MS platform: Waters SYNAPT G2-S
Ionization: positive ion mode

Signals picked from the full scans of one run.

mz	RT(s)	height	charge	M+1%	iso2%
226.1435	1083	7.4e2	-	-	-
211.1811	1083	6.6e2	-	-	-
782.7169	1083	6.3e2	-	-	-
822.7614	1083	4.7e2	-	-	-
151.0966	1083	4.3e2	-	-	-
210.1864	1087	1.1e3	-	-	-
841.6622	1087	8.5e2	-	-	-
343.0104	1087	8.2e2	-	-	-
614.1683	1087	8.1e2	-	-	-
270.3145	1087	6.3e2	-	-	-
753.2367	1087	6.3e2	-	-	-
789.6301	1087	6.2e2	-	-	-
688.5173	1087	5.5e2	-	-	-
844.6823	1087	5.1e2	-	-	-
818.6653	1087	4.6e2	-	-	-
804.6569	1087	4.3e2	-	-	-
776.5750	1087	4.0e2	-	-	-
402.9787	1087	3.4e2	-	-	-
658.5134	1087	3.4e2	-	-	-
750.5178	1091	1.0e3	-	-	-
780.1447	1091	8.9e2	-	-	-
221.1393	1091	7.7e2	-	-	-
608.3800	1091	6.9e2	-	-	-
540.4432	1091	6.0e2	-	-	-
672.5283	1091	5.6e2	-	-	-
251.1752	1091	5.3e2	-	-	-
418.0344	1091	3.5e2	-	-	-
268.2630	1095	3.0e3	-	-	-
689.1973	1095	1.5e3	-	-	-
787.5967	1095	8.7e2	-	-	-
693.1747	1095	8.5e2	-	-	-
234.1848	1095	8.2e2	-	-	-
222.0848	1095	8.0e2	-	-	-
313.3214	1095	7.9e2	-	-	-
284.2945	1095	6.7e2	-	-	-
752.6348	1095	6.3e2	-	-	-
385.3774	1095	5.8e2	-	-	-
236.1649	1095	5.6e2	-	-	-
365.2784	1095	4.1e2	-	-	-
343.0154	1099	1.3e3	-	-	-
182.1903	1099	1.1e3	-	-	-
476.3042	1099	9.4e2	-	-	-
705.1375	1099	8.7e2	-	-	-
764.5436	1099	8.3e2	-	-	-
644.4914	1099	6.9e2	-	-	-
740.4590	1099	6.4e2	-	-	-
520.3248	1099	5.7e2	-	-	-
235.1805	1099	5.3e2	-	-	-
194.1169	1099	5.0e2	-	-	-
813.6361	1099	4.4e2	-	-	-
178.1434	1099	4.2e2	-	-	-
849.7641	1099	4.1e2	-	-	-
357.0115	1099	3.7e2	-	-	-
237.1594	1103	1.1e3	-	-	-
277.1905	1103	9.9e2	-	-	-
280.1903	1103	7.4e2	-	-	-
751.5212	1103	7.1e2	-	-	-
347.3130	1103	6.9e2	-	-	-
355.2171	1103	4.2e2	-	-	-
136.0623	1103	4.2e2	-	-	-
198.1848	1103	3.9e2	-	-	-
218.1085	1103	3.7e2	-	-	-
723.5061	1108	1.4e3	-	-	-
124.0873	1108	1.2e3	-	-	-
268.2990	1108	1.1e3	-	-	-
224.1632	1108	7.9e2	-	-	-
459.2743	1108	7.3e2	-	-	-
788.6191	1108	7.1e2	-	-	-
238.1805	1108	6.9e2	-	-	-
600.4638	1108	6.5e2	-	-	-
267.9990	1108	6.1e2	-	-	-
489.3166	1108	5.9e2	-	-	-
816.6334	1108	5.6e2	-	-	-
577.3670	1108	5.3e2	-	-	-
496.4201	1108	4.0e2	-	-	-
237.1959	1111	1.5e3	-	-	-
184.1807	1111	1.4e3	-	-	-
608.3864	1111	1.2e3	-	-	-
837.2224	1111	1.1e3	-	-	-
210.1574	1111	9.5e2	-	-	-
225.1960	1111	8.1e2	-	-	-
347.1801	1111	7.8e2	-	-	-
846.7020	1111	7.7e2	-	-	-
212.2010	1111	6.6e2	-	-	-
212.1642	1111	6.4e2	-	-	-
185.1652	1111	6.0e2	-	-	-
315.1777	1111	5.6e2	-	-	-
344.0144	1111	4.2e2	-	-	-
322.2116	1116	1.2e3	-	-	-
193.1701	1116	6.4e2	-	-	-
402.4062	1116	5.0e2	-	-	-
502.3727	1116	4.1e2	-	-	-
570.5949	1116	3.9e2	-	-	-
137.0462	1120	1.5e3	-	-	-
696.4352	1120	7.0e2	-	-	-
491.0527	1120	5.4e2	-	-	-
162.0916	1120	5.2e2	-	-	-
370.3871	1120	5.0e2	-	-	-
815.6554	1120	4.6e2	-	-	-
437.3118	1120	4.5e2	-	-	-
285.2878	1120	4.3e2	-	-	-
431.3891	1120	3.3e2	-	-	-
307.0442	1123	1.3e3	-	-	-
268.1639	1123	8.6e2	-	-	-
369.4272	1123	7.1e2	-	-	-
308.2321	1123	5.6e2	-	-	-
186.1854	1123	5.2e2	-	-	-
240.2071	1123	4.8e2	-	-	-
272.2583	1123	3.7e2	-	-	-
210.1839	1128	1.3e3	-	-	-
432.2784	1128	1.1e3	-	-	-
652.4073	1128	6.9e2	-	-	-
808.7370	1128	4.6e2	-	-	-
793.6806	1128	4.4e2	-	-	-
147.0658	1128	4.2e2	-	-	-
245.1492	1128	3.8e2	-	-	-
432.0862	1128	3.8e2	-	-	-
792.6835	1128	3.7e2	-	-	-
763.2280	1132	8.3e2	-	-	-
848.7683	1132	6.8e2	-	-	-
413.2638	1132	6.7e2	-	-	-
328.2043	1132	6.4e2	-	-	-
171.1502	1132	6.4e2	-	-	-
309.1858	1132	6.0e2	-	-	-
546.3982	1132	4.4e2	-	-	-
184.1693	1136	7.2e2	-	-	-
831.6888	1136	6.6e2	-	-	-
520.3356	1136	6.3e2	-	-	-
268.9786	1136	5.7e2	-	-	-
279.2048	1136	5.2e2	-	-	-
335.1242	1136	4.3e2	-	-	-
371.2262	1140	1.6e3	-	-	-
170.1653	1140	1.5e3	-	-	-
388.2526	1140	7.3e2	-	-	-
621.3970	1140	6.2e2	-	-	-
324.1985	1140	5.7e2	-	-	-
818.6733	1140	4.8e2	-	-	-
167.1174	1140	4.4e2	-	-	-
584.4725	1140	4.1e2	-	-	-
601.5165	1140	3.7e2	-	-	-
664.4549	1145	2.3e3	-	-	-
209.2011	1145	1.9e3	-	-	-
781.1531	1145	1.2e3	-	-	-
199.1806	1145	8.6e2	-	-	-
176.1072	1145	7.9e2	-	-	-
789.6181	1145	6.8e2	-	-	-
325.3281	1145	6.2e2	-	-	-
816.6453	1145	5.8e2	-	-	-
607.3812	1145	4.2e2	-	-	-
389.2502	1145	3.6e2	-	-	-
763.2121	1148	1.9e3	-	-	-
837.2374	1148	1.4e3	-	-	-
184.1818	1148	1.1e3	-	-	-
239.1489	1148	7.8e2	-	-	-
251.0457	1148	7.5e2	-	-	-
220.1697	1148	7.5e2	-	-	-
325.2117	1148	6.7e2	-	-	-
354.2840	1148	6.6e2	-	-	-
665.4223	1148	6.1e2	-	-	-
457.3011	1148	4.6e2	-	-	-
213.8477	1148	3.6e2	-	-	-
214.2527	1152	1.9e3	1	22	-
139.1233	1152	1.4e3	-	-	-
227.1826	1152	1.1e3	-	-	-
631.1165	1152	6.7e2	-	-	-
407.3347	1152	6.0e2	-	-	-
784.4876	1152	5.2e2	-	-	-
834.7535	1152	5.0e2	-	-	-
164.1076	1152	4.2e2	-	-	-
137.1080	1152	4.2e2	-	-	-
633.1078	1152	4.0e2	-	-	-
311.2037	1157	9.3e2	-	-	-
701.4135	1157	7.8e2	-	-	-
171.1490	1157	7.2e2	-	-	-
297.2162	1157	6.5e2	-	-	-
267.2063	1157	4.7e2	-	-	-
311.2692	1157	4.5e2	-	-	-
343.2950	1160	1.1e3	-	-	-
223.2184	1160	9.2e2	-	-	-
399.3567	1160	6.0e2	-	-	-
221.1379	1160	5.0e2	-	-	-
820.7366	1160	4.9e2	-	-	-
166.1591	1165	8.2e2	-	-	-
212.1641	1165	6.0e2	-	-	-
732.5416	1165	5.5e2	-	-	-
347.1790	1169	8.4e2	-	-	-
207.1852	1169	7.4e2	-	-	-
322.7135	1169	7.0e2	-	-	-
520.1360	1169	5.5e2	-	-	-
445.2899	1169	4.8e2	-	-	-
827.6477	1169	4.5e2	-	-	-
658.5032	1169	4.3e2	-	-	-
284.1366	1173	2.5e3	-	-	-
707.1269	1173	1.6e3	-	-	-
723.5178	1173	1.0e3	-	-	-
429.2376	1173	9.0e2	-	-	-
250.1913	1173	8.5e2	-	-	-
188.1279	1173	6.2e2	-	-	-
423.2194	1173	6.1e2	-	-	-
162.1127	1173	4.0e2	-	-	-
